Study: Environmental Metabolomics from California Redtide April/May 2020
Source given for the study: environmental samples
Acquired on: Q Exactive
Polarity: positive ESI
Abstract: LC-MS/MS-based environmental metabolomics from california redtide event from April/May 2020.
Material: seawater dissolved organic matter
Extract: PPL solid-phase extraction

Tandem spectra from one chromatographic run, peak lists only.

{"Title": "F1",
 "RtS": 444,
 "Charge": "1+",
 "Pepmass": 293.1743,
 "mz": [293.1732,123.0806,275.1643,119.0857,175.1116,139.0753,121.1014,107.0859,109.1015,95.0860],
 "intensity": [100,53,25,25,25,24,21,21,20,19]}

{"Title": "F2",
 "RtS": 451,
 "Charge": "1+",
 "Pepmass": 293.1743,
 "mz": [293.1733,99.0445,123.0807,147.0804,179.1066,131.0704,119.0858,109.1015,275.1638,175.0754],
 "intensity": [100,56,47,45,35,29,29,29,28,25]}

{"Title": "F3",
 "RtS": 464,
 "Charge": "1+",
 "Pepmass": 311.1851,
 "mz": [123.0807,97.0653,109.1015,107.0859,95.0860,111.0808,311.1834,121.1014,149.1325,139.0754],
 "intensity": [100,77,69,63,59,58,55,52,46,41]}

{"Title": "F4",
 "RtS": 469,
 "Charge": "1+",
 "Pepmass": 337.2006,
 "mz": [337.1992,123.0806,235.1327,151.0754,121.1014,95.0860,107.0859,109.1015,109.0651,319.1898],
 "intensity": [100,55,49,24,20,18,17,17,17,16]}

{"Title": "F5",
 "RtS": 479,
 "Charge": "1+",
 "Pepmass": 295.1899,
 "mz": [123.0806,295.1885,277.1798,97.0653,109.1015,121.1014,107.0859,95.0860,133.1012,259.1693],
 "intensity": [100,61,44,39,37,37,37,36,30,29]}

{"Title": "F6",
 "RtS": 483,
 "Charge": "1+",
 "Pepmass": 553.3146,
 "mz": [189.0910,143.0856,275.1044,119.0858,147.0805,95.0860,207.1744,161.0961,133.1012,243.0784],
 "intensity": [100,94,93,89,81,74,72,70,66,63]}

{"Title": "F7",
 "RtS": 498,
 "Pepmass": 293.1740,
 "mz": [293.1724,275.1642,123.0807,123.0443,217.1223,119.0858,95.0860,243.1380,107.0859,121.1014],
 "intensity": [100,69,60,60,31,24,22,21,21,20]}

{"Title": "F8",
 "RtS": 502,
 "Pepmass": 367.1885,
 "mz": [149.0542,150.0575,107.0076,123.0806,108.0108,147.0572,148.0605,121.1014,107.0859,95.0860],
 "intensity": [100,67,15,7,5,3,3,3,3,3]}

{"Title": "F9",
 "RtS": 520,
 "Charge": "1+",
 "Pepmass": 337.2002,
 "mz": [337.1986,123.0806,109.1015,121.1014,95.0860,107.0859,319.1894,109.0651,97.0652,119.0857],
 "intensity": [100,65,40,39,36,33,27,26,24,23]}

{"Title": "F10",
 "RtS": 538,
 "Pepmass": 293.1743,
 "mz": [293.1731,123.0806,139.0754,97.0653,121.1014,95.0860,109.1015,107.0859,235.1674,119.0857],
 "intensity": [100,80,50,29,29,28,27,27,27,23]}

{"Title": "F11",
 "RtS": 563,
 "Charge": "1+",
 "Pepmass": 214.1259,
 "mz": [102.0012,214.1259],
 "intensity": [100,49]}

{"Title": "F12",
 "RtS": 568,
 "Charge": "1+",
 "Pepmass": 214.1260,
 "mz": [102.0013,214.1261],
 "intensity": [100,50]}

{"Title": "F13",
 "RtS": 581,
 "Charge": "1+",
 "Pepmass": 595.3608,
 "mz": [189.0910,143.0858,119.0858,275.1043,109.1015,161.0961,147.0804,133.1013,95.0860,221.1168],
 "intensity": [100,96,95,79,76,75,75,73,69,61]}

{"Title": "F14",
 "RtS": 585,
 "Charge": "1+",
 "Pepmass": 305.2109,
 "mz": [305.2095,137.0598,109.1015,123.0806,95.0860,121.1014,107.0858,81.0705,119.0857,109.0652],
 "intensity": [100,93,41,38,38,35,35,33,25,24]}

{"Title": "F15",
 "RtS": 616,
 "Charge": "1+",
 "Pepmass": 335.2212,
 "mz": [123.0806,335.2198,89.0602,109.1015,95.0860,121.1014,139.0753,107.0859,133.0860,123.1169],
 "intensity": [100,67,52,49,45,34,32,26,24,24]}

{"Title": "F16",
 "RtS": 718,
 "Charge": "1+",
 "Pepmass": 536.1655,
 "mz": [299.0618,167.0555,149.0451,281.0516,344.9754,415.0371,91.0580,359.0284,239.0946,225.0431],
 "intensity": [100,29,17,15,15,13,11,7,7,6]}

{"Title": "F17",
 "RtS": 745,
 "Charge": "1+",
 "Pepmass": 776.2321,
 "mz": [355.0699,299.0616,91.0579,359.0279,285.0094,223.0638,225.0425,429.0888,371.1009,167.0555],
 "intensity": [100,87,66,65,63,32,29,28,27,22]}

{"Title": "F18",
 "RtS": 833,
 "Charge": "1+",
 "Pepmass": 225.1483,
 "mz": [109.1015,123.1171,207.1377,85.0290,99.0445,121.1014,109.0651,189.1273,149.0961,137.0962],
 "intensity": [100,98,96,85,81,70,68,66,63,62]}

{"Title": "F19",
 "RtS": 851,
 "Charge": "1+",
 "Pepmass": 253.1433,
 "mz": [253.1415,123.0807,235.1330,195.1013,107.0860,175.1116,95.0862,119.0859,193.1221,217.1227],
 "intensity": [100,72,59,56,55,48,47,47,45,43]}

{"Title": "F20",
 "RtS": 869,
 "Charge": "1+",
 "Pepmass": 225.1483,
 "mz": [207.1379,109.1016,123.1171,99.0447,109.0652,85.0291,149.0962,225.1463,165.0912,189.1275],
 "intensity": [100,88,85,83,73,72,71,71,68,66]}
